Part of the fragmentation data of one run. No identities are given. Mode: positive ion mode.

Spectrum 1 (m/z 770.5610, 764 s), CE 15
Peak  Mass  Intensity
1  86.0961  5
2  184.0733  42
3  341.3025  14
4  341.3095  9
5  342.3073  19
6  627.5333  12
7  628.5373  100
8  629.5441  73
9  630.5485  19

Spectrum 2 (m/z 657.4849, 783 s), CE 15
Peak  Mass  Intensity
1  74.0535  2
2  281.3365  2
3  305.0118  1
4  356.3755  2
5  388.0403  2
6  392.1433  2
7  409.4246  2
8  412.6704  3
9  440.9344  3
10  454.9530  2
11  457.3285  2
12  483.7601  2
13  489.5706  2
14  499.4461  2
15  501.4068  2
16  520.5870  3
17  530.4741  2
18  543.7836  5
19  548.4634  2
20  556.6321  2
21  557.4902  3
22  574.3900  2
23  577.3653  10
24  581.5723  3
25  582.5647  2
26  596.5897  3
27  597.5464  2
28  606.0275  2
29  617.3893  2
30  623.4532  2
31  628.9830  2
32  630.6663  2
33  637.5081  2
34  639.8048  2
35  640.2425  2
36  657.4856  100

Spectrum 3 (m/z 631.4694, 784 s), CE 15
Peak  Mass  Intensity
1  75.9075  4
2  105.0708  8
3  120.0859  5
4  152.0793  6
5  184.0772  10
6  205.1949  9
7  231.0176  5
8  241.9920  10
9  264.2705  6
10  291.2003  4
11  313.2795  6
12  334.6773  7
13  382.1994  4
14  392.3771  7
15  392.3900  8
16  401.0526  4
17  402.7910  6
18  408.3946  10
19  511.3953  7
20  612.6045  6
21  618.5211  6
22  622.6754  6
23  631.4727  100

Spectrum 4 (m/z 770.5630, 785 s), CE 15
Peak  Mass  Intensity
1  95.0854  5
2  184.0733  28
3  341.3051  28
4  342.3084  19
5  627.5330  10
6  628.5372  100
7  629.5358  28
8  629.5500  62
9  630.5510  44
10  631.5614  6

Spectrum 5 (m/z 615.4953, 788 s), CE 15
Peak  Mass  Intensity
1  81.0714  10
2  105.0682  7
3  135.0457  10
4  185.0757  7
5  206.1162  12
6  264.2710  24
7  264.8002  15
8  265.2703  15
9  265.2765  6
10  282.2796  7
11  283.2036  15
12  337.2816  10
13  359.2601  17
14  380.6943  34
15  436.7188  10
16  472.4048  8
17  477.3553  16
18  486.4902  11
19  539.4422  8
20  551.0693  6
21  573.1369  17
22  573.3120  11
23  600.6100  30
24  604.7271  12
25  615.4940  100

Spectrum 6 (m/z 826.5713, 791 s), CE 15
Peak  Mass  Intensity
1  162.9551  3
2  184.0719  6
3  605.5496  2
4  645.4796  3
5  767.4969  55
6  768.5012  23
7  769.4872  5
8  769.5019  8
9  826.5693  100

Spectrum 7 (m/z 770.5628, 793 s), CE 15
Peak  Mass  Intensity
1  119.0852  5
2  161.1308  5
3  184.0725  16
4  330.2768  5
5  341.3055  19
6  342.3069  21
7  343.3124  4
8  627.5382  7
9  628.5381  90
10  629.5470  100
11  630.5523  26
12  631.5560  7
13  770.5621  8

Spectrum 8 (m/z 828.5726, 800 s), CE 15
Peak  Mass  Intensity
1  120.9658  7
2  184.0738  26
3  606.5521  6
4  607.5616  3
5  644.5177  2
6  645.4849  29
7  645.5147  2
8  646.4838  6
9  646.4943  9
10  647.4971  17
11  648.4975  3
12  767.4957  8
13  768.5015  58
14  769.4631  3
15  769.4807  12
16  769.5016  42
17  770.4883  13
18  770.5095  6
19  770.5289  3
20  771.4907  5
21  771.5060  3
22  785.4374  3
23  787.4630  6
24  787.4862  2
25  811.6003  2
26  826.5582  3
27  826.5762  6
28  828.5733  100

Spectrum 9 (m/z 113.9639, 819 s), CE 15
Peak  Mass  Intensity
1  90.5602  28
2  93.6486  100
3  106.9454  26

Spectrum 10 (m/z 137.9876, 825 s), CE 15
Peak  Mass  Intensity
1  55.9353  12
2  96.9613  100
3  98.9127  10
4  98.9608  53
5  125.9391  15

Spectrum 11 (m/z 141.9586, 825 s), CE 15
Peak  Mass  Intensity
1  60.9849  55
2  84.0806  45
3  98.9889  42
4  100.9546  30
5  103.9569  100

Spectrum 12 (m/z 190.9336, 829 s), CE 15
Peak  Mass  Intensity
1  91.9580  32
2  109.9178  38
3  111.9701  60
4  120.0797  32
5  122.9690  62
6  134.8932  38
7  135.0447  98
8  135.9174  38
9  136.0456  64
10  150.9139  100

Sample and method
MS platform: Waters SYNAPT G2-S
